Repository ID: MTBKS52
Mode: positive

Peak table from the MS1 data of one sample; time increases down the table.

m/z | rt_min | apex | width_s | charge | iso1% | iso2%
339.346 | 15.77 | 2.3e1 | 6 | - | - | -
557.465 | 15.77 | 1.0e1 | 5 | - | - | -
546.499 | 15.78 | 5.6e1 | 34 | - | - | -
664.661 | 15.78 | 4.7e1 | 15 | - | - | -
537.511 | 15.78 | 4.0e1 | 8 | - | - | -
678.680 | 15.78 | 3.7e1 | 7 | - | - | -
714.690 | 15.78 | 2.2e1 | 6 | - | - | -
657.598 | 15.78 | 2.0e1 | 4 | - | - | -
653.661 | 15.78 | 1.8e1 | 3 | - | - | -
575.402 | 15.78 | 1.8e1 | 5 | - | - | -
712.664 | 15.78 | 1.5e1 | 4 | - | - | -
646.613 | 15.79 | 6.7e1 | 11 | - | - | -
520.482 | 15.79 | 5.9e1 | 14 | 1 | 47 | -
650.632 | 15.79 | 5.7e1 | 7 | - | - | -
607.594 | 15.79 | 5.0e1 | 7 | - | - | -
533.472 | 15.79 | 2.0e1 | 3 | - | - | -
526.517 | 15.80 | 6.9e1 | 7 | - | - | -
646.624 | 15.80 | 5.9e1 | 5 | - | - | -
637.630 | 15.80 | 3.9e1 | 7 | - | - | -
617.569 | 15.80 | 3.6e1 | 5 | - | - | -
115.966 | 15.80 | 2.2e1 | 4 | - | - | -
383.287 | 15.80 | 1.7e1 | 5 | - | - | -
455.425 | 15.80 | 1.2e1 | 4 | - | - | -
525.503 | 15.80 | 4.3e1 | 5 | - | - | -
555.558 | 15.80 | 4.2e1 | 6 | - | - | -
690.668 | 15.80 | 4.0e1 | 5 | - | - | -
101.009 | 15.80 | 1.6e1 | 4 | - | - | -
512.507 | 15.81 | 5.7e1 | 11 | 1 | 44 | -
553.538 | 15.81 | 5.1e1 | 17 | - | - | -
395.217 | 15.81 | 4.9e1 | 3 | - | - | -
676.657 | 15.81 | 4.8e1 | 17 | - | - | -
589.536 | 15.81 | 3.1e1 | 4 | - | - | -
492.445 | 15.81 | 2.8e1 | 3 | - | - | -
101.504 | 15.81 | 2.5e1 | 3 | - | - | -
165.991 | 15.81 | 2.0e1 | 4 | - | - | -
526.527 | 15.82 | 6.8e1 | 13 | - | - | -
539.525 | 15.82 | 5.1e1 | 7 | - | - | -
518.461 | 15.82 | 2.9e1 | 6 | - | - | -
704.690 | 15.82 | 2.5e1 | 7 | - | - | -
115.962 | 15.82 | 1.9e1 | 6 | - | - | -
